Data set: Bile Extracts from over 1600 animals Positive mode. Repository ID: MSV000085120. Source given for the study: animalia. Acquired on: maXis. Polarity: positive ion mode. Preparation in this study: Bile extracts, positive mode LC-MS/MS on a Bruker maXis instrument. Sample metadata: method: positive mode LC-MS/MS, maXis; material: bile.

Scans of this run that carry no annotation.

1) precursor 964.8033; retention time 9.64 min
MZ                 relative abundance
158.964            19
174.955            4
176.066            6
190.924            6
200.949            12
216.923            30
217.932            5
218.905            7
218.932            6
226.952            100
270.985            6
294.941            12
336.925            5
352.843            5
352.896            18
353.017            4
354.887            12
362.931            24
420.881            21
421.913            7
422.873            6
423.969            6
430.912            19
488.847            5
488.882            6
498.921            5
532.827            7
540.841            5
556.858            12
624.873            5
642.496            5
647.509            7
721.463            5
762.734            4
830.564            6

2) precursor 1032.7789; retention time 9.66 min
MZ                 relative abundance
158.965            11
200.948            16
216.926            16
218.931            10
226.951            100
270.973            8
294.899            7
294.941            7
310.927            6
312.036            6
331.200            7
336.926            7
352.899            23
354.904            8
362.897            11
362.929            20
394.897            9
404.905            10
412.834            7
420.850            9
420.890            29
422.840            6
422.876            12
423.893            7
430.899            15
463.221            6
472.916            8
488.886            10
489.859            8
556.860            8
566.854            6
597.458            6
624.851            8
625.879            7
634.885            6
692.810            6

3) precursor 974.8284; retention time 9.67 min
MZ                 relative abundance
134.021            5
158.932            5
158.961            11
162.037            5
176.067            8
200.949            18
216.928            6
218.917            6
226.951            100
294.941            14
301.216            5
309.119            7
336.886            5
336.925            13
352.895            10
362.928            58
363.916            8
378.918            6
396.882            6
404.906            7
420.893            6
430.915            43
431.898            6
498.834            8
498.879            8
564.842            6
624.843            5
634.892            7
809.514            5

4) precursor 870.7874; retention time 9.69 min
MZ                 relative abundance
134.987            5
146.981            8
158.947            7
158.963            7
200.950            24
216.919            16
218.920            17
226.887            5
226.950            100
227.950            6
228.954            5
268.959            9
270.983            13
294.938            9
326.899            20
336.921            12
342.994            5
362.920            9
383.916            4
392.888            6
394.884            8
404.925            9
420.881            9
430.916            11
462.880            7
498.901            5
530.879            5
530.938            5
550.766            4
566.904            4
621.494            6
747.503            4
804.556            10
868.875            4

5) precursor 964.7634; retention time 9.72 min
MZ                 relative abundance
158.963            14
200.952            9
216.924            21
218.914            11
226.953            100
270.979            6
286.032            4
340.112            5
340.877            4
352.895            28
362.879            6
362.935            18
363.929            5
385.199            4
404.902            7
410.849            5
420.846            9
420.883            20
422.892            8
430.912            12
437.158            4
439.864            4
488.841            9
489.876            4
498.895            5
556.862            9
557.874            5
558.850            5
578.769            5
624.803            6
626.868            4
647.503            5
692.842            4
916.752            4

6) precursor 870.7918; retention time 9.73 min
MZ                 relative abundance
134.952            4
146.977            9
158.921            4
158.967            21
162.049            8
200.952            31
216.923            24
218.917            8
226.917            8
226.952            100
227.949            5
270.975            15
294.926            5
326.894            17
326.957            5
328.870            4
336.919            11
352.905            4
354.897            6
362.928            12
378.911            9
393.881            6
394.875            10
396.886            5
396.926            8
404.791            4
430.889            13
446.804            5
462.853            5
464.855            6
472.894            5
540.893            7
667.306            4
745.509            9
804.562            5

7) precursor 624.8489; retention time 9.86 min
MZ                 relative abundance
158.968            28
200.947            5
216.923            45
218.916            20
226.948            62
245.942            5
247.934            4
331.947            6
353.961            5
393.964            5
413.970            7
415.972            9
455.997            4
475.985            4
478.008            5
540.010            26
541.011            4
558.030            8
622.026            100
623.025            19

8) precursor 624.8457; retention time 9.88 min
MZ                 relative abundance
158.965            16
200.947            7
216.923            31
218.919            12
226.953            41
415.980            4
475.977            6
477.989            7
478.960            5
540.000            12
558.020            4
622.027            100
623.042            17

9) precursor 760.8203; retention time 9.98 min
MZ                 relative abundance
120.964            7
158.939            8
158.965            26
164.010            9
184.071            100
185.073            5
200.954            27
203.145            4
216.883            5
216.925            59
217.909            5
218.918            20
226.898            4
226.950            97
227.949            9
228.948            5
284.916            7
294.940            8
336.918            6
352.899            23
354.896            15
362.930            13
420.849            6
420.887            16
422.025            5
422.858            5
430.880            5
430.941            5
488.022            6
490.883            5
599.487            5
621.442            7
621.494            9
622.499            5
623.446            6
719.471            6

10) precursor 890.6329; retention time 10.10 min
MZ                 relative abundance
146.984            7
158.966            25
200.928            6
200.953            20
216.922            32
218.905            6
226.950            94
270.977            7
336.932            7
362.922            13
368.893            6
412.844            8
420.830            7
420.877            7
430.917            6
464.958            5
488.887            6
604.797            6
634.885            6
801.081            6
822.474            7
822.532            11
822.644            100
823.638            52
824.648            32
825.630            6
844.645            7

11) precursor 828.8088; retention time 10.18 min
MZ                 relative abundance
135.000            5
158.923            6
158.961            12
184.074            5
200.953            8
216.920            37
218.918            10
226.951            100
264.245            6
264.270            5
270.968            7
292.900            5
294.931            8
326.903            4
352.896            23
354.871            7
354.897            6
362.919            15
404.915            5
420.883            26
422.900            6
430.901            5
472.904            4
488.849            6
488.880            7
490.874            5
824.643            5

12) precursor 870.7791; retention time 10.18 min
MZ                 relative abundance
134.996            6
158.962            25
200.955            22
216.875            6
216.918            6
226.950            100
255.946            6
270.973            28
294.890            6
301.841            5
326.893            6
336.916            12
338.971            8
352.857            5
352.896            7
362.921            27
394.879            6
404.922            10
408.947            5
430.917            12
464.893            7
530.852            5
621.484            5
804.552            7
806.552            9

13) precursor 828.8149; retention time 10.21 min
MZ                 relative abundance
134.991            4
146.946            5
146.982            5
149.990            4
158.965            25
185.076            5
200.950            9
216.925            67
218.922            19
226.950            100
227.965            5
264.276            4
268.920            6
270.975            11
282.249            5
282.979            5
284.915            7
284.984            5
294.935            13
326.895            5
352.898            29
354.893            6
362.922            15
406.951            6
420.884            23
421.229            6
422.881            10
430.916            9
437.189            5
488.880            6
647.502            7

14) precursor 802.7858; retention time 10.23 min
MZ                 relative abundance
134.995            5
146.986            8
158.961            34
162.021            5
164.015            5
184.071            6
190.924            6
191.175            5
200.955            21
216.920            15
218.918            9
226.909            10
226.950            100
256.948            7
258.910            8
264.264            12
265.269            5
270.978            9
282.290            8
294.947            13
328.891            5
336.925            7
342.927            5
352.885            6
356.342            7
362.928            28
394.873            8
396.915            6
430.920            6
599.497            5
601.518            8
602.540            6
621.496            11
623.502            7
667.536            23
668.532            13

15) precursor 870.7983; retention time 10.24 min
MZ                 relative abundance
123.124            4
146.978            7
148.962            5
158.930            7
158.966            35
200.935            9
200.954            14
216.919            11
218.921            4
226.950            100
227.956            12
255.982            6
270.977            12
294.935            12
324.895            5
326.890            6
336.925            15
362.930            17
394.905            5
404.902            5
404.921            6
422.877            4
430.847            4
430.871            6
430.916            9
462.882            5
464.878            4
548.935            4
622.484            4
623.478            4
634.971            6
745.490            4

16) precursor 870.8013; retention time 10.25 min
MZ                 relative abundance
158.964            52
200.955            14
226.881            5
226.951            100
228.959            7
255.983            5
260.955            7
268.943            5
270.979            8
294.938            9
310.914            7
326.894            8
336.940            5
336.970            5
362.911            23
363.929            7
404.920            8
420.892            5
422.876            7
430.901            12
450.793            5
504.878            5
532.850            5
634.868            5
670.703            5
804.546            6

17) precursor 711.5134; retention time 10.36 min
MZ                 relative abundance
158.949            4
158.965            12
175.036            5
200.914            4
200.949            14
216.926            10
218.918            6
226.952            29
270.947            4
327.215            8
607.361            4
643.520            100
644.417            8
644.487            17
644.531            33
645.498            8
645.535            10
646.529            4

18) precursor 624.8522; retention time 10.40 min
MZ                 relative abundance
158.965            59
162.055            7
200.955            21
210.079            6
216.921            44
217.929            8
218.921            17
226.878            5
226.954            78
228.955            5
270.956            8
283.893            5
338.191            5
351.947            7
413.981            10
455.969            6
475.989            9
477.980            10
539.961            8
540.009            23
558.028            9
621.807            7
621.908            12
622.029            100
622.982            8
623.039            35

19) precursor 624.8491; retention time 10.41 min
MZ                 relative abundance
158.964            29
191.956            5
200.956            9
216.924            39
217.923            7
218.920            8
226.952            48
350.942            4
393.969            7
413.990            9
455.986            7
475.995            7
477.992            6
539.995            14
558.021            17
622.026            100
622.952            4
623.033            18

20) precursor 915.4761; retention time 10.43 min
MZ                 relative abundance
135.007            6
158.965            27
200.949            15
218.920            5
226.950            100
246.985            4
270.983            4
284.913            5
294.943            5
316.970            4
336.930            8
352.911            6
354.897            7
362.919            7
421.238            5
430.902            5
431.918            4
566.877            5
643.519            8
721.497            5
782.546            5

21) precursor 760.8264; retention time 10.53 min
MZ                 relative abundance
158.964            33
159.966            5
163.988            6
164.010            6
184.071            100
188.032            5
200.897            7
200.950            16
216.921            93
218.917            17
226.951            93
227.951            7
270.968            6
286.042            6
294.923            6
294.943            8
336.938            5
352.897            28
353.912            7
354.830            5
362.923            8
404.887            6
406.955            6
408.225            4
420.884            9
422.825            5
422.879            5
472.892            7
490.999            5
621.479            8
692.925            4
758.561            4

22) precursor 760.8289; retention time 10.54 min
MZ                 relative abundance
135.006            7
158.965            22
164.002            5
184.072            56
185.078            10
200.955            7
216.885            4
216.921            49
218.916            8
226.878            4
226.949            100
227.960            4
270.968            5
284.905            4
294.932            5
350.976            4
352.902            15
362.918            8
422.862            5
488.858            5
621.475            4

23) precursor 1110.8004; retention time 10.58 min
MZ                 relative abundance
134.975            5
158.958            15
176.061            8
216.909            7
216.927            14
226.886            7
226.952            100
270.978            13
294.886            6
294.935            13
301.170            6
326.891            6
352.903            6
362.924            60
394.864            7
430.818            8
430.910            63
431.915            7
437.185            6
464.881            6
488.858            7
498.890            35
534.887            7
566.831            13
566.882            22
567.883            8
568.892            6
598.847            6
634.842            9
634.879            17
702.852            20
705.924            6
724.435            6
836.607            10
845.781            6
858.638            10

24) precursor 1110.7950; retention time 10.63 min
MZ                 relative abundance
158.969            20
200.945            6
216.893            5
216.923            9
226.952            100
284.889            4
294.900            6
294.941            11
336.917            8
342.841            4
352.885            5
362.926            44
363.938            5
420.872            4
429.174            6
430.830            6
430.914            74
431.922            10
432.926            6
436.862            4
495.839            5
498.878            14
498.907            15
540.909            4
566.899            25
567.862            5
634.881            24
702.857            15
770.862            6
780.558            5
804.569            4
836.594            5
836.679            8
838.813            5
838.858            5
840.446            4

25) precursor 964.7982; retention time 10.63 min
MZ                 relative abundance
158.964            18
200.954            23
216.919            12
218.917            15
226.892            5
226.950            100
250.142            5
270.972            9
294.938            22
352.880            30
353.903            7
362.887            8
362.931            26
406.946            7
420.892            22
421.890            7
422.890            7
430.924            19
432.912            5
472.914            12
488.870            10
498.907            8
540.884            5
556.785            7
556.846            10
558.850            6
596.843            5
608.858            6
624.826            8
750.795            7
902.759            5

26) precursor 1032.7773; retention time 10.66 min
MZ                 relative abundance
158.950            13
200.953            8
216.920            16
218.917            7
226.950            100
243.933            5
302.888            5
312.038            10
324.891            5
336.936            8
352.894            15
354.893            12
362.844            7
362.929            21
420.881            29
430.919            25
437.196            5
488.873            14
490.874            9
498.897            17
520.825            5
556.815            10
556.871            8
558.859            6
566.870            5
624.838            12
693.866            5
695.885            5

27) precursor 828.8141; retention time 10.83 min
MZ                 relative abundance
146.982            6
158.967            22
181.001            5
200.940            9
216.918            33
218.918            6
226.906            15
226.950            100
270.973            12
284.910            7
284.959            4
290.955            4
294.936            13
352.896            21
353.909            5
354.896            12
362.923            18
404.920            5
415.891            4
420.887            14
421.900            6
422.878            5
441.230            5
673.505            6

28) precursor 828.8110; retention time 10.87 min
MZ                 relative abundance
135.003            8
146.981            5
154.998            5
158.959            12
190.052            5
200.951            6
216.923            32
218.923            13
226.898            8
226.952            100
227.962            6
284.912            4
284.985            6
292.954            5
294.934            7
296.942            6
351.958            4
352.867            8
352.899            11
354.890            5
362.920            12
420.885            14
422.902            6
430.908            13
484.960            5
511.022            4
645.505            4
653.919            5

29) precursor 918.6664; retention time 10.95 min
MZ                 relative abundance
146.982            7
158.963            35
226.899            9
226.954            100
227.953            8
243.930            5
306.835            5
311.909            7
327.204            5
352.897            6
427.020            5
430.925            6
671.023            4
721.469            6
781.578            9
784.509            14
802.822            4
850.673            29
851.678            19
852.686            8

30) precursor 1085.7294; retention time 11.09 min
MZ                 relative abundance
135.003            4
158.933            5
158.964            33
226.953            100
227.951            5
270.978            11
294.940            4
336.924            9
362.924            9
404.911            5
406.924            7
430.873            4
472.879            8
473.857            4
474.935            9
476.902            4
498.873            7
540.864            4
634.870            5
676.841            4
676.901            4
678.896            4
881.777            9
882.758            5

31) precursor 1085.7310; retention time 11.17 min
MZ                 relative abundance
158.962            65
226.952            100
227.956            15
268.958            5
270.976            13
336.925            6
362.915            10
381.150            4
430.910            8
472.864            6
473.945            5
474.908            12
474.947            6
498.897            5
540.907            8
544.919            7
577.497            5
608.883            5
615.035            5
627.938            4
635.762            4
881.763            10
883.033            4

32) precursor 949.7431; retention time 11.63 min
MZ                 relative abundance
158.962            6
226.950            16
270.950            8
336.914            10
363.915            5
406.930            7
441.156            5
542.909            7
577.509            12
580.824            6
599.494            20
600.412            7
625.490            7
881.753            100
882.759            67
883.695            9
883.766            19
884.686            7

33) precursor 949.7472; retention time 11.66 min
MZ                 relative abundance
226.950            17
268.920            5
269.993            4
270.974            4
362.929            5
404.918            4
406.949            7
474.908            6
599.480            4
599.516            6
600.495            5
603.531            9
625.440            5
625.511            8
881.557            4
881.755            100
882.589            6
882.759            48
883.656            6
883.763            23
884.752            4

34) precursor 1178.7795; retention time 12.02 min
MZ                 relative abundance
135.009            10
158.957            5
226.951            100
294.933            18
295.942            7
297.998            5
323.108            6
362.930            34
430.869            10
430.916            41
431.917            6
498.901            22
499.915            7
566.885            22
599.008            5
634.841            12
634.883            18
635.886            5
702.856            10
770.843            10
838.816            11
881.762            5
882.675            6
908.789            5
994.865            6

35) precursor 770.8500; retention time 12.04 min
MZ                 relative abundance
158.964            28
226.900            6
226.949            100
294.933            9
362.875            5
362.920            20

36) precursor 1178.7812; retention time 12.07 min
MZ                 relative abundance
158.966            19
226.913            18
226.954            100
294.940            20
361.121            4
362.923            26
363.927            6
404.915            4
430.914            43
431.930            10
472.894            4
498.847            5
498.905            15
566.809            6
566.901            22
568.887            4
634.875            25
702.843            16
703.863            6
770.800            6
770.860            7
838.869            6
906.825            5
907.739            6
1110.775           7
1127.767           4

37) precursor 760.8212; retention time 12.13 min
MZ                 relative abundance
120.966            8
158.967            11
164.008            20
184.073            100
200.951            10
216.922            13
218.920            6
226.950            42
284.916            4
313.269            6
352.898            6
599.499            10
621.483            15
622.487            8
719.474            8

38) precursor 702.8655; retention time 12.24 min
MZ                 relative abundance
158.964            19
184.072            4
226.951            100
362.923            11

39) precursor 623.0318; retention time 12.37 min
MZ                 relative abundance
125.995            5
158.957            5
269.935            8
285.944            7
289.923            6
289.949            7
290.935            6
292.930            6
308.937            5
329.956            10
331.949            12
333.946            5
351.931            5
351.964            7
353.957            9
354.939            5
371.962            4
393.967            24
395.969            8
413.929            5
413.971            19
415.953            8
415.976            8
416.962            6
455.941            8
455.992            17
457.977            7
475.990            32
477.992            40
539.882            5
540.005            96
540.965            8
541.014            14
558.021            28
560.020            6
623.033            100

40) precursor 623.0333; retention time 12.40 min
MZ                 relative abundance
125.994            6
269.932            6
287.944            8
289.940            10
290.929            5
311.939            4
329.967            7
331.957            18
349.958            6
351.960            11
352.955            6
353.952            6
393.883            4
393.968            20
395.961            6
396.956            5
413.975            16
415.970            19
455.992            16
457.990            11
475.990            20
477.921            4
477.993            34
478.989            7
496.007            4
539.811            4
540.006            100
541.014            14
558.016            33
559.028            8
623.033            89
